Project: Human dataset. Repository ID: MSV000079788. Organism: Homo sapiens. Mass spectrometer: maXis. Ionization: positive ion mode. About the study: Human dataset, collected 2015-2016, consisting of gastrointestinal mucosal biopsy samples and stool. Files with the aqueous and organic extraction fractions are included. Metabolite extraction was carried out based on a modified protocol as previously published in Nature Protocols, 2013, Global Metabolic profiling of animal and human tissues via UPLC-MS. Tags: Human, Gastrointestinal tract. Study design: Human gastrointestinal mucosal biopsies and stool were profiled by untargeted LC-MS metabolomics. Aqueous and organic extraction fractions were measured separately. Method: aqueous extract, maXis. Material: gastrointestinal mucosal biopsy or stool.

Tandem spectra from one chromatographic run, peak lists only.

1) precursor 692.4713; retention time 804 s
ions = {692.4620: 100, 117.0896: 23, 690.1943: 20, 689.7017: 17, 233.1743: 12, 689.4516: 11, 679.4583: 10, 166.1242: 9, 564.3754: 9, 389.2506: 9}

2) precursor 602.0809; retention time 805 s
ions = {438.2895: 100, 447.2918: 57, 505.3346: 57, 409.2621: 47, 380.2438: 44, 389.2492: 41, 175.1321: 39, 438.7838: 38, 409.7670: 35, 390.2534: 33}

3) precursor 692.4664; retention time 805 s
ions = {692.4653: 100, 175.1320: 8, 108.0866: 7, 623.3948: 4, 505.3317: 4, 179.1138: 4, 389.2576: 4, 447.2895: 4, 690.2332: 4, 186.1213: 4}

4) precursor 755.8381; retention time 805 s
ions = {755.8376: 100, 707.4817: 9, 115.0759: 7, 186.1248: 6, 715.2059: 6, 184.0778: 5, 736.4710: 5, 715.4672: 5, 117.0921: 5, 753.1632: 4}

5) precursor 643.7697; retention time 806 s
ions = {643.7662: 100, 563.3870: 11, 642.1602: 10, 117.0902: 9, 157.1250: 8, 505.3379: 7, 447.2908: 7, 491.3310: 7, 175.1329: 7, 641.8922: 7}

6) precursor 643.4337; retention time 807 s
ions = {643.4294: 100, 175.1290: 12, 447.2919: 10, 117.0926: 9, 563.3591: 6, 380.7360: 5, 389.2533: 5, 157.1200: 5, 433.2756: 5, 505.3261: 5}

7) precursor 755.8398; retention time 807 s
ions = {755.8380: 100, 409.7690: 6, 752.1384: 5, 117.0895: 5, 157.1229: 5, 752.2437: 5, 697.4055: 4, 389.2570: 4, 177.1169: 4, 402.2380: 4}

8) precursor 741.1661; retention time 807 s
ions = {741.1597: 100, 737.4711: 10, 166.1277: 7, 117.0900: 6, 739.5057: 6, 493.2962: 6, 549.0351: 6, 447.2918: 5, 175.1346: 5, 492.3312: 5}

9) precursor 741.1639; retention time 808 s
ions = {741.1627: 100, 738.4677: 6, 117.0910: 6, 506.3313: 5, 537.3546: 5, 389.2442: 4, 322.1731: 4, 651.4221: 4, 175.1312: 4, 443.1387: 4}

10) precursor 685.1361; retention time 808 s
ions = {475.3033: 100, 175.1315: 97, 389.2420: 92, 467.8068: 76, 446.2832: 74, 682.1836: 72, 683.1202: 72, 446.7783: 71, 233.1751: 71, 447.2892: 70}

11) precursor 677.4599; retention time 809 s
ions = {677.4540: 100, 357.2756: 17, 186.1194: 14, 117.0899: 12, 233.1727: 11, 447.2958: 9, 658.4272: 9, 108.0867: 9, 424.2513: 8, 598.3753: 8}

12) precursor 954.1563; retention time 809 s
ions = {954.1534: 100, 723.4811: 6, 951.6699: 6, 839.5372: 4, 302.7078: 4, 877.6056: 4, 115.0827: 4, 251.1831: 4, 195.1536: 4, 175.1304: 4}

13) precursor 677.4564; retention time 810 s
ions = {677.4551: 100, 233.1779: 11, 389.2517: 10, 133.0847: 8, 505.3252: 8, 674.1016: 8, 357.2736: 7, 447.2943: 7, 463.2865: 7, 371.2470: 6}

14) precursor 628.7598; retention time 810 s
ions = {628.7560: 100, 108.0851: 9, 627.1486: 8, 117.0906: 8, 447.2927: 7, 433.2683: 6, 389.2473: 6, 563.3761: 6, 621.4315: 6, 313.1970: 5}

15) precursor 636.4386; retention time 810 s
ions = {634.4125: 100, 117.0917: 49, 634.9254: 41, 467.3079: 40, 402.2538: 39, 634.0854: 39, 460.2942: 36, 403.2645: 35, 409.2614: 34, 489.8204: 34}

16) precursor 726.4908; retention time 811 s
ions = {726.4857: 100, 117.0935: 10, 233.1739: 8, 723.4714: 7, 157.0992: 7, 677.7852: 6, 175.1364: 6, 722.7947: 6, 429.2892: 6, 439.2733: 6}

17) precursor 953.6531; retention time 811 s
ions = {953.6525: 100, 795.5430: 5, 404.2362: 5, 776.2031: 5, 563.3738: 4, 903.1464: 4, 156.0934: 4, 838.5427: 4, 215.1382: 4, 902.2495: 4}

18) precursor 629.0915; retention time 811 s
ions = {629.0917: 100, 447.2896: 9, 621.4206: 5, 409.2670: 5, 175.1318: 5, 433.2863: 5, 389.2509: 5, 506.3334: 4, 186.1266: 4, 563.3680: 4}

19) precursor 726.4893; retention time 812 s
ions = {726.4841: 100, 175.1298: 9, 371.2373: 6, 186.1213: 6, 157.1230: 5, 467.2918: 5, 438.2757: 4, 709.5123: 4, 723.5073: 4, 682.4423: 4}

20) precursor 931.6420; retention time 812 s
ions = {931.6441: 100, 175.1319: 6, 166.1235: 4, 621.4126: 4, 117.0900: 3, 929.1753: 3, 755.5118: 3, 563.3838: 3, 447.2968: 3, 929.6492: 3}

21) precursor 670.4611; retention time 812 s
ions = {438.2794: 100, 667.4380: 69, 366.2292: 62, 409.2702: 58, 453.2873: 58, 668.1052: 58, 166.1259: 48, 424.2707: 47, 467.3058: 46, 380.2450: 46}

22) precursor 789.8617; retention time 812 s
ions = {789.8651: 100, 786.5204: 10, 137.1057: 9, 787.5242: 8, 605.5591: 8, 144.0751: 7, 115.0759: 7, 157.1254: 7, 765.2032: 7, 175.1305: 7}

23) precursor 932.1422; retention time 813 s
ions = {932.1427: 100, 233.1730: 5, 679.4755: 4, 117.0896: 4, 737.4983: 4, 505.3257: 3, 389.2420: 3, 853.5520: 3, 929.9581: 3, 563.3631: 2}

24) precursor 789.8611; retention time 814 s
ions = {789.8584: 100, 786.5291: 11, 115.0746: 10, 158.0915: 7, 517.3303: 7, 491.3163: 6, 389.2528: 6, 157.1196: 6, 175.1318: 6, 451.2699: 6}

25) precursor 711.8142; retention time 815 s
ions = {711.8134: 100, 166.1271: 13, 117.0916: 10, 709.4482: 10, 518.3506: 10, 215.1486: 9, 654.0911: 9, 409.2685: 9, 430.2991: 9, 108.0883: 9}

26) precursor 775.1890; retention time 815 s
ions = {775.1815: 100, 719.4813: 8, 773.5078: 8, 175.1320: 7, 389.2459: 7, 477.3088: 7, 726.4916: 6, 525.3596: 6, 739.4904: 6, 616.0493: 5}

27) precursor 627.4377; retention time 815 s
ions = {447.2920: 100, 563.3784: 64, 117.0907: 60, 621.4174: 51, 505.3369: 44, 467.3113: 43, 625.0838: 38, 467.8069: 37, 624.0292: 35, 380.2451: 33}

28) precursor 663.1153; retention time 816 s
ions = {663.1144: 100, 405.3520: 10, 433.2694: 5, 117.0922: 5, 409.2685: 5, 186.1211: 5, 619.3994: 5, 660.4317: 4, 660.6938: 4, 189.1649: 4}

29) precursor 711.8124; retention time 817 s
ions = {711.8115: 100, 117.0911: 7, 233.1761: 6, 621.4225: 4, 115.0721: 4, 391.2459: 4, 671.1777: 4, 637.4088: 4, 388.7541: 3, 359.2228: 3}

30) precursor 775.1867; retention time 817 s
ions = {775.1813: 100, 175.1353: 8, 570.3647: 5, 539.3091: 5, 771.5416: 5, 737.4951: 5, 533.3314: 5, 605.5165: 5, 753.4926: 5, 729.7061: 5}

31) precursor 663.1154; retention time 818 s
ions = {663.1146: 100, 215.1785: 6, 405.3459: 6, 527.3833: 4, 607.3966: 4, 660.1852: 4, 138.0553: 4, 389.2490: 4, 431.2765: 4, 563.3629: 4}

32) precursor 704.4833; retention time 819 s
ions = {417.2592: 100, 702.1241: 98, 504.3241: 85, 702.4784: 79, 446.2834: 72, 388.7435: 62, 533.3432: 61, 380.2444: 61, 467.3112: 61, 133.0814: 59}

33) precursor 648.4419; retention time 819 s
ions = {648.4393: 100, 645.6749: 8, 622.4241: 7, 629.0908: 7, 628.7490: 6, 621.4142: 5, 447.2959: 5, 108.0870: 5, 389.2451: 5, 244.1679: 5}

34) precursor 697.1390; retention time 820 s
ions = {697.1378: 100, 175.1306: 7, 233.1674: 6, 244.1613: 6, 186.1226: 5, 409.2587: 5, 679.4597: 5, 353.2373: 5, 563.3814: 5, 395.2378: 5}

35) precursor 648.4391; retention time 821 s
ions = {648.4379: 100, 175.1345: 6, 629.0917: 5, 563.3723: 5, 380.2493: 4, 157.1223: 4, 505.3388: 4, 438.2897: 4, 447.2878: 4, 233.1798: 3}

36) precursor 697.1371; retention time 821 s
ions = {697.1381: 100, 117.0923: 5, 447.2944: 4, 389.2422: 4, 396.2624: 4, 361.2101: 4, 351.2267: 3, 108.0830: 3, 186.1230: 3, 670.4705: 3}

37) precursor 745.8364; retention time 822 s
ions = {745.8347: 100, 621.4119: 8, 447.2972: 8, 175.1335: 7, 331.2018: 6, 737.5323: 6, 704.2105: 6, 739.4832: 6, 692.4611: 5, 692.7905: 5}

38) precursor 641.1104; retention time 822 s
ions = {447.2948: 100, 639.0908: 86, 389.2431: 83, 438.2854: 77, 467.3083: 63, 621.4125: 55, 380.2433: 51, 342.2183: 50, 313.1970: 46, 331.2096: 45}

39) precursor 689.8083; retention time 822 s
ions = {482.3087: 100, 453.2883: 96, 409.2632: 89, 447.2870: 84, 419.2559: 83, 453.7963: 82, 386.2517: 81, 424.2666: 81, 117.0921: 78, 438.2922: 78}

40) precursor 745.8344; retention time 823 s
ions = {745.8323: 100, 726.4905: 6, 108.0852: 5, 429.2760: 5, 389.2575: 5, 132.1001: 5, 467.3133: 5, 233.1773: 4, 744.2582: 4, 511.3393: 4}

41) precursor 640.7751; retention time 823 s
ions = {447.2888: 100, 380.2457: 62, 496.3317: 57, 505.3389: 54, 438.2880: 53, 380.7435: 43, 409.7695: 42, 389.2530: 39, 175.1321: 39, 467.3074: 38}

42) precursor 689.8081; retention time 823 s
ions = {482.3164: 100, 687.4576: 99, 688.1331: 91, 453.2915: 87, 447.2865: 83, 424.2683: 82, 489.8265: 78, 115.0743: 76, 687.7935: 72, 366.2254: 68}

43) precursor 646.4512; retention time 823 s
ions = {643.7646: 100, 175.1344: 91, 331.2018: 81, 438.2823: 78, 389.2452: 77, 342.2119: 73, 643.4252: 66, 371.2403: 60, 447.2894: 60, 505.3340: 52}

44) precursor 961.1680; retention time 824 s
ions = {961.1655: 100, 906.5848: 7, 745.8279: 6, 906.2764: 6, 447.2818: 6, 244.1583: 5, 621.4162: 5, 505.3498: 4, 680.4487: 4, 739.5040: 4}

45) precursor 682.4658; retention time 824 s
ions = {682.4573: 100, 389.2468: 14, 175.1326: 13, 419.2534: 12, 137.1071: 10, 619.4014: 9, 380.7544: 9, 108.0874: 9, 467.7970: 8, 115.0764: 8}

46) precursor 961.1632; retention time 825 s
ions = {961.1641: 100, 447.2928: 5, 911.5985: 5, 761.2008: 5, 389.2496: 4, 244.1661: 4, 505.3401: 4, 563.3718: 4, 794.8742: 4, 795.5598: 4}

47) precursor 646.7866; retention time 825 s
ions = {447.2897: 100, 438.2856: 98, 467.3079: 92, 505.3243: 85, 233.1715: 82, 643.7612: 82, 389.2441: 80, 273.1816: 75, 331.2054: 73, 643.4407: 62}

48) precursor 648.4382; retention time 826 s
ions = {648.4381: 100, 563.3682: 3, 505.3294: 2, 621.4105: 2, 186.1208: 2, 438.2919: 2, 409.7700: 2, 157.1002: 2, 117.0910: 2, 447.2848: 2}

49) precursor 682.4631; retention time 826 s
ions = {682.4601: 100, 431.2706: 9, 389.2495: 7, 447.2930: 7, 679.4544: 6, 460.8040: 6, 115.0776: 6, 291.2215: 6, 166.1282: 6, 460.2998: 6}

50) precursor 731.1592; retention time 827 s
ions = {731.1575: 100, 729.2081: 7, 115.0736: 7, 157.1239: 7, 233.1692: 7, 157.0971: 6, 175.1318: 6, 447.2939: 6, 186.1248: 6, 117.0905: 6}

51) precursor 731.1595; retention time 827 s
ions = {731.1601: 100, 728.8054: 5, 477.2867: 4, 447.2865: 3, 678.1328: 3, 673.7932: 3, 157.1189: 3, 482.8131: 3, 417.2560: 3, 727.8568: 3}

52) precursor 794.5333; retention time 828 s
ions = {794.5312: 100, 504.3087: 10, 792.0063: 9, 563.3721: 9, 133.0878: 8, 741.4931: 8, 175.1335: 7, 730.8184: 6, 783.4617: 6, 739.4551: 6}

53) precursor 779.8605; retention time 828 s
ions = {779.8578: 100, 115.0742: 11, 777.5099: 11, 108.0846: 9, 233.1758: 8, 727.1660: 8, 682.4844: 8, 389.2387: 7, 461.2903: 7, 117.0908: 7}

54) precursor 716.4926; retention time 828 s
ions = {716.4828: 100, 175.1360: 15, 117.0930: 13, 361.2115: 10, 166.1276: 9, 201.1290: 9, 391.2361: 9, 674.9325: 9, 308.2886: 8, 713.1413: 8}

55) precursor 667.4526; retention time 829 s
ions = {667.4481: 100, 622.0281: 13, 505.3282: 11, 166.1292: 11, 433.2702: 10, 233.1743: 10, 447.2926: 9, 389.2361: 9, 621.4218: 9, 108.0872: 8}

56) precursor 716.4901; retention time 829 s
ions = {716.4807: 100, 175.1379: 13, 714.9664: 7, 696.8051: 7, 395.2531: 7, 157.0986: 7, 447.2872: 7, 97.0638: 6, 697.4560: 6, 674.9459: 6}

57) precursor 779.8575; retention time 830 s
ions = {779.8596: 100, 462.2835: 7, 517.3304: 6, 778.2209: 6, 389.2400: 6, 776.8593: 6, 166.1259: 6, 579.3818: 6, 133.0878: 6, 777.5131: 6}

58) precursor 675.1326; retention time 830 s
ions = {672.7855: 100, 389.2465: 88, 673.1160: 81, 431.2798: 74, 351.2227: 69, 409.7644: 69, 431.7766: 67, 351.7264: 65, 576.3891: 61, 373.2319: 57}

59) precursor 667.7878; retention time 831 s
ions = {667.7875: 100, 621.4171: 8, 108.0852: 7, 389.2515: 6, 175.1323: 4, 313.1971: 4, 505.3307: 4, 447.2843: 4, 157.1209: 4, 438.2891: 3}

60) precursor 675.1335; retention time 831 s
ions = {357.2794: 100, 460.2993: 93, 431.2750: 81, 673.1246: 80, 672.7935: 78, 489.3224: 76, 489.8356: 67, 429.2686: 64, 389.2531: 64, 447.2975: 60}
